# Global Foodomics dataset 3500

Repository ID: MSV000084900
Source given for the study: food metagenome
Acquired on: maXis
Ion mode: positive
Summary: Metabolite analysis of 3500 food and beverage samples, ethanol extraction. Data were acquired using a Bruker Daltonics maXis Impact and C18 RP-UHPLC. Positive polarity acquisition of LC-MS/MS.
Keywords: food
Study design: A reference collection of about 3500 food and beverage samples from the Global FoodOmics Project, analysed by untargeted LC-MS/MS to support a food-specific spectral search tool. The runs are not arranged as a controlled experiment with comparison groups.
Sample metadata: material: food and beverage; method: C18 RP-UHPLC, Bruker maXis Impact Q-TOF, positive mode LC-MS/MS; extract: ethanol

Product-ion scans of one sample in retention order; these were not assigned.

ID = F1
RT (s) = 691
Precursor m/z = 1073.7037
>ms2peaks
133.089 <42>
309.282 <324>
310.288 <104>
919.621 <21>
920.113 <40>
941.619 <33>
942.120 <36>
942.621 <22>
963.633 <119>
964.137 <119>
964.638 <62>
985.648 <499>
986.150 <808>
986.651 <575>
987.154 <263>
987.647 <95>
988.154 <27>
993.627 <33>
994.638 <20>
1007.662 <109>
1008.163 <132>
1008.661 <78>
1009.168 <27>
1029.688 <18>
1030.694 <22>
1051.681 <16>
1071.224 <23>
1071.724 <34>
1073.702 <999>

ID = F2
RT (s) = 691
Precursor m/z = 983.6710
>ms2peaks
89.060 <23>
95.089 <26>
133.088 <50>
177.114 <28>
265.255 <36>
309.283 <999>
310.286 <180>
311.297 <25>
393.213 <21>
481.271 <28>
525.294 <33>
569.332 <21>
657.464 <27>
897.591 <264>
898.095 <324>
898.599 <208>
899.102 <52>
919.604 <80>
920.109 <84>
920.614 <41>
941.617 <36>
942.121 <23>
942.623 <26>
983.663 <61>

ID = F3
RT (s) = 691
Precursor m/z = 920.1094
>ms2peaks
133.088 <6>
177.116 <7>
265.256 <17>
309.283 <217>
310.287 <52>
311.288 <8>
437.245 <6>
701.485 <6>
854.098 <6>
897.597 <6>
917.135 <8>
917.620 <15>
918.120 <6>
920.109 <999>

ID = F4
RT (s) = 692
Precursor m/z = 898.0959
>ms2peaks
89.062 <6>
133.087 <6>
265.258 <12>
309.284 <197>
310.288 <31>
311.292 <7>
437.244 <5>
481.260 <7>
525.293 <7>
563.436 <6>
701.489 <6>
789.542 <7>
895.572 <6>
895.602 <8>
898.096 <999>

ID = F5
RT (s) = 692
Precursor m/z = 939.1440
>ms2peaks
133.087 <42>
265.256 <69>
305.166 <20>
309.283 <999>
310.286 <229>
311.288 <31>
349.187 <24>
353.307 <21>
393.211 <29>
437.243 <36>
481.264 <24>
525.295 <41>
525.378 <21>
613.444 <23>
853.568 <72>
854.065 <85>
854.580 <26>
875.589 <43>
876.084 <34>
898.089 <24>
939.157 <44>

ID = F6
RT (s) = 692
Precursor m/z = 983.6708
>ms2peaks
89.062 <30>
133.088 <64>
177.114 <22>
265.255 <55>
309.283 <999>
310.286 <141>
311.286 <22>
393.209 <30>
481.268 <35>
525.290 <57>
525.385 <21>
569.326 <32>
569.411 <30>
613.439 <24>
701.499 <22>
745.518 <22>
875.579 <35>
876.082 <28>
897.594 <657>
898.096 <759>
898.597 <411>
899.096 <164>
899.603 <74>
900.102 <21>
919.616 <171>
920.115 <117>
920.610 <75>
921.115 <41>
941.627 <47>
942.127 <47>
942.626 <37>
943.126 <25>
950.606 <24>
983.664 <53>

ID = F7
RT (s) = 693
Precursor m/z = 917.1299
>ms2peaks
133.088 <66>
177.115 <25>
265.257 <45>
305.164 <21>
309.283 <999>
310.286 <225>
311.288 <41>
349.182 <32>
437.237 <22>
525.388 <22>
701.485 <27>
831.546 <32>
832.054 <33>
832.558 <28>
884.593 <40>
885.081 <22>
917.131 <40>

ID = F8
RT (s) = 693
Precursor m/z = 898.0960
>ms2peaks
265.258 <11>
309.283 <193>
310.286 <38>
311.288 <7>
437.330 <6>
563.438 <8>
875.574 <5>
895.108 <7>
895.633 <7>
898.096 <999>

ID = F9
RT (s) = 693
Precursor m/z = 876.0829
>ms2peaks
133.083 <8>
265.257 <11>
309.283 <231>
310.288 <41>
349.186 <6>
589.455 <6>
826.855 <5>
840.573 <6>
841.068 <6>
873.088 <10>
873.590 <12>
874.118 <6>
876.082 <999>

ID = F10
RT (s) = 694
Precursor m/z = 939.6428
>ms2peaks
89.061 <20>
133.088 <61>
247.248 <20>
265.254 <34>
291.266 <21>
309.283 <999>
310.287 <212>
311.289 <25>
353.309 <31>
437.241 <38>
481.272 <53>
525.292 <37>
525.380 <27>
569.409 <24>
613.436 <20>
745.525 <22>
853.566 <222>
854.067 <245>
854.571 <168>
855.072 <78>
855.571 <24>
875.581 <86>
876.080 <97>
876.581 <36>
877.573 <20>
897.596 <47>
898.094 <24>
939.644 <55>

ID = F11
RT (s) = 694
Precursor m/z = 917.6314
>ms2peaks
133.087 <56>
177.114 <39>
247.246 <21>
265.260 <77>
305.158 <22>
309.283 <999>
310.286 <193>
311.291 <26>
437.243 <31>
481.263 <38>
569.406 <24>
745.511 <20>
831.549 <75>
832.055 <78>
832.561 <53>
853.564 <55>
854.069 <57>
854.569 <37>
875.576 <23>
876.086 <34>
876.592 <23>
885.083 <30>
917.625 <42>

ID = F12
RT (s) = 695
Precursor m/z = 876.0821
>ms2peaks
133.085 <6>
265.256 <11>
309.283 <184>
310.286 <50>
311.287 <9>
365.108 <8>
865.092 <6>
873.097 <10>
873.603 <13>
874.084 <9>
874.479 <6>
876.083 <999>

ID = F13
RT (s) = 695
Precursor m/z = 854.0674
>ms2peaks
133.087 <10>
135.122 <6>
265.258 <11>
309.283 <181>
310.287 <42>
311.292 <7>
437.240 <6>
525.298 <8>
782.515 <7>
796.843 <13>
797.177 <23>
797.515 <14>
797.840 <14>
851.572 <6>
852.090 <8>
852.497 <8>
854.069 <999>

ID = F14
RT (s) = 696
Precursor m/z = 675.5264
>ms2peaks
95.088 <9>
99.081 <8>
135.005 <9>
184.076 <8>
263.167 <16>
265.186 <13>
293.211 <46>
294.215 <9>
295.231 <20>
299.267 <12>
321.244 <112>
322.252 <11>
323.256 <17>
355.287 <41>
383.321 <28>
384.319 <10>
419.287 <17>
425.328 <13>
447.315 <62>
448.323 <23>
449.327 <15>
475.355 <11>
549.446 <11>
559.439 <42>
560.447 <13>
561.445 <14>
565.489 <9>
567.499 <11>
587.470 <66>
588.475 <32>
589.495 <11>
673.509 <79>
675.526 <999>

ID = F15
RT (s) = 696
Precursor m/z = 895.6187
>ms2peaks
133.087 <41>
217.107 <23>
265.256 <66>
305.165 <29>
309.283 <999>
310.288 <182>
311.288 <42>
349.181 <24>
365.106 <21>
437.242 <27>
481.268 <22>
525.293 <31>
701.491 <24>
809.543 <53>
810.042 <93>
810.536 <26>
831.557 <37>
832.062 <43>
854.065 <42>
862.581 <23>
863.074 <22>
887.108 <31>
895.605 <34>

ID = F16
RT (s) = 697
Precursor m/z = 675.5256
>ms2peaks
95.088 <9>
109.102 <10>
211.208 <10>
265.181 <8>
293.214 <49>
294.212 <7>
295.228 <15>
321.245 <126>
322.251 <32>
323.249 <9>
339.290 <6>
355.291 <53>
356.290 <7>
365.110 <8>
377.268 <11>
383.318 <16>
384.331 <8>
405.309 <7>
419.283 <21>
425.344 <7>
427.347 <6>
447.313 <70>
448.319 <19>
449.327 <16>
549.451 <7>
559.439 <29>
560.441 <11>
561.454 <19>
565.492 <22>
566.491 <9>
587.472 <64>
588.476 <27>
589.480 <16>
673.450 <14>
673.506 <52>
675.525 <999>

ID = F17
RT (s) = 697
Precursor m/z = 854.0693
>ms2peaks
89.061 <8>
133.089 <7>
265.258 <14>
309.284 <175>
310.286 <36>
311.284 <6>
481.267 <10>
796.845 <14>
797.180 <20>
797.504 <12>
797.843 <7>
851.277 <7>
851.549 <8>
852.556 <6>
854.069 <999>

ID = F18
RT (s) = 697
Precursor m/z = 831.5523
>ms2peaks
265.259 <14>
309.280 <146>
310.288 <34>
782.163 <12>
782.503 <16>
829.574 <10>
831.553 <999>

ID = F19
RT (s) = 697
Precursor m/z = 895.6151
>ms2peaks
109.103 <25>
133.087 <115>
135.119 <39>
177.118 <24>
247.242 <29>
265.255 <55>
309.283 <999>
310.288 <253>
311.292 <53>
349.189 <40>
365.113 <30>
393.212 <34>
437.244 <42>
481.265 <52>
481.356 <58>
525.298 <50>
525.383 <41>
569.325 <39>
613.443 <23>
727.535 <34>
809.537 <198>
810.042 <191>
810.539 <135>
811.044 <36>
831.558 <97>
832.056 <90>
832.549 <41>
833.071 <22>
853.561 <23>
854.568 <24>
863.078 <36>
863.568 <28>
892.099 <27>
895.610 <44>

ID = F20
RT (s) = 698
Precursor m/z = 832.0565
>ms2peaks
133.090 <13>
247.248 <10>
265.258 <15>
309.283 <153>
310.286 <38>
782.170 <14>
782.513 <11>
811.846 <13>
812.196 <11>
829.536 <11>
830.539 <13>
832.056 <999>

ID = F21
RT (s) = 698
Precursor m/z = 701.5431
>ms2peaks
265.179 <19>
289.190 <19>
293.215 <99>
319.226 <25>
321.241 <49>
365.111 <50>
366.109 <17>
381.309 <30>
397.307 <18>
409.341 <22>
419.280 <44>
447.310 <49>
529.387 <22>
613.486 <84>
614.495 <32>
639.509 <23>
699.527 <127>
701.543 <999>

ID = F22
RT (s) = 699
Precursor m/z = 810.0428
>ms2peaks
309.282 <216>
310.290 <37>
365.105 <24>
639.514 <39>
676.530 <20>
752.822 <39>
753.146 <49>
753.490 <24>
753.816 <25>
767.829 <24>
810.042 <999>

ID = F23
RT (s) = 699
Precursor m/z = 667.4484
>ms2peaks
355.288 <111>
381.313 <50>
383.319 <67>
397.303 <100>
565.491 <114>
613.493 <68>
652.113 <61>
665.544 <57>
667.458 <999>

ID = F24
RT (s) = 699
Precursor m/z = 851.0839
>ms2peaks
265.256 <98>
309.283 <999>
310.286 <206>
365.102 <50>
613.437 <45>
779.628 <73>
788.029 <43>
796.843 <45>
797.174 <57>
797.504 <62>
797.849 <54>
848.560 <39>

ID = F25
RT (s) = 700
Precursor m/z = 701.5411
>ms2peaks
121.105 <8>
293.212 <91>
294.214 <20>
319.230 <25>
320.232 <9>
321.245 <25>
322.248 <8>
365.069 <7>
365.107 <30>
381.303 <16>
383.320 <17>
397.299 <9>
409.339 <24>
410.339 <13>
419.282 <76>
420.288 <20>
421.297 <13>
431.319 <12>
529.392 <8>
585.456 <14>
586.455 <9>
591.508 <7>
613.488 <59>
614.495 <17>
699.526 <76>
699.970 <8>
701.541 <999>

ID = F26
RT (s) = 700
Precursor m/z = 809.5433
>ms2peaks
309.284 <154>
310.284 <59>
365.108 <22>
639.503 <72>
640.501 <33>
675.538 <35>
677.549 <60>
752.817 <38>
753.153 <37>
753.803 <20>
809.539 <999>

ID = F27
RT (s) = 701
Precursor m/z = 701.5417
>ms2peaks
95.087 <6>
265.190 <5>
265.255 <8>
271.231 <10>
293.213 <136>
294.218 <26>
295.226 <11>
317.211 <6>
319.227 <26>
320.235 <6>
321.244 <17>
339.291 <5>
365.112 <10>
381.304 <13>
383.320 <15>
397.302 <11>
398.310 <5>
399.315 <6>
409.336 <43>
410.340 <11>
419.283 <83>
420.289 <21>
421.295 <19>
431.322 <10>
473.329 <8>
577.451 <9>
585.461 <13>
591.497 <15>
593.525 <5>
613.485 <67>
614.491 <27>
615.500 <19>
699.523 <44>
701.541 <999>

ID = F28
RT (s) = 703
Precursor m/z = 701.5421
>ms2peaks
123.120 <17>
149.137 <8>
265.253 <10>
271.228 <8>
293.214 <129>
294.215 <31>
295.227 <21>
311.261 <10>
317.214 <9>
319.227 <55>
321.244 <21>
322.245 <8>
339.287 <8>
381.300 <27>
383.322 <16>
384.326 <8>
397.298 <15>
409.337 <47>
410.339 <22>
419.284 <61>
420.286 <16>
421.301 <26>
431.318 <12>
447.310 <10>
473.333 <13>
475.336 <9>
577.453 <32>
585.469 <15>
591.512 <16>
593.512 <8>
613.485 <72>
614.491 <30>
615.501 <34>
616.505 <9>
699.528 <40>
701.541 <999>

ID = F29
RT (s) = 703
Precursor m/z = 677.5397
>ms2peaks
265.180 <26>
293.211 <64>
295.227 <24>
321.244 <113>
322.249 <30>
355.289 <43>
383.323 <49>
409.335 <24>
419.281 <42>
421.299 <38>
447.311 <36>
587.474 <72>
588.477 <35>
589.486 <43>
675.524 <999>
677.540 <804>

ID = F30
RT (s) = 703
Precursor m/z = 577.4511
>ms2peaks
127.116 <52>
211.206 <34>
299.229 <37>
327.258 <111>
328.249 <18>
349.236 <37>
355.289 <57>
377.272 <32>
383.322 <86>
384.322 <29>
405.296 <18>
411.351 <66>
412.357 <18>
433.341 <45>
434.340 <27>
439.387 <161>
440.391 <63>
461.362 <71>
577.451 <999>

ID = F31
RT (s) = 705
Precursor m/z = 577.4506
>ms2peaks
95.088 <18>
99.083 <44>
109.104 <14>
127.112 <24>
155.146 <48>
211.208 <18>
239.241 <11>
299.226 <67>
300.231 <21>
321.209 <32>
322.219 <9>
327.256 <114>
328.260 <40>
349.239 <52>
350.240 <24>
355.289 <31>
377.274 <12>
383.319 <87>
384.324 <19>
405.298 <42>
411.355 <63>
412.352 <15>
433.333 <25>
439.384 <173>
440.388 <74>
461.367 <83>
462.367 <25>
575.392 <11>
577.453 <999>

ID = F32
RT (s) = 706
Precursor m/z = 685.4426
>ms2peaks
132.988 <11>
135.002 <23>
683.462 <12>
685.444 <999>

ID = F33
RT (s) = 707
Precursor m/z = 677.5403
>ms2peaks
265.180 <88>
293.211 <69>
294.216 <22>
295.227 <60>
321.249 <51>
323.263 <34>
356.295 <23>
383.321 <77>
391.246 <28>
405.304 <34>
411.347 <21>
419.287 <35>
421.294 <25>
449.334 <21>
495.270 <114>
496.271 <38>
551.334 <92>
565.498 <21>
567.513 <37>
587.476 <47>
588.475 <22>
589.489 <56>
590.489 <29>
591.501 <20>
607.401 <96>
608.406 <41>
663.459 <65>
664.454 <26>
675.525 <999>
677.540 <964>

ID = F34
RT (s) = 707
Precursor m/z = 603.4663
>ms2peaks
99.083 <32>
127.113 <42>
299.226 <223>
300.230 <30>
321.208 <89>
327.256 <24>
381.305 <24>
403.291 <25>
437.371 <64>
459.354 <72>
465.396 <86>
466.407 <35>
487.377 <48>
488.383 <33>
603.466 <999>

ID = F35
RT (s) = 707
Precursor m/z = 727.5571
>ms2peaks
319.228 <21>
685.443 <999>
686.448 <394>
687.451 <99>
727.555 <154>

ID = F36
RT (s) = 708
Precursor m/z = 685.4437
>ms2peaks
685.444 <999>

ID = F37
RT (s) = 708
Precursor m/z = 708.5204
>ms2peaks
439.209 <116>
440.212 <29>
495.273 <655>
496.274 <218>
497.276 <26>
551.335 <863>
552.338 <332>
553.342 <70>
577.451 <27>
607.398 <999>
608.329 <21>
608.403 <445>
609.403 <106>
663.348 <23>
663.462 <890>
664.465 <444>
665.470 <93>
705.562 <33>
708.522 <39>

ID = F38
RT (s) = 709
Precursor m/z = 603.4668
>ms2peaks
135.118 <51>
299.223 <198>
321.203 <56>
355.290 <65>
465.396 <105>
603.466 <999>

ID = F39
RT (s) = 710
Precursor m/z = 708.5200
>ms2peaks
439.209 <136>
440.213 <26>
495.272 <828>
496.278 <240>
497.280 <45>
551.336 <999>
552.339 <381>
553.342 <68>
577.446 <21>
607.399 <985>
608.402 <440>
609.402 <82>
663.462 <877>
664.465 <429>
665.469 <92>
666.472 <24>
708.523 <22>

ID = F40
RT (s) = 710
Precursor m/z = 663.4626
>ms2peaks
383.144 <64>
439.210 <282>
440.212 <55>
495.181 <23>
495.273 <999>
496.276 <345>
497.283 <45>
551.334 <708>
552.339 <270>
553.339 <50>
607.400 <464>
608.401 <169>
609.406 <36>
663.462 <169>
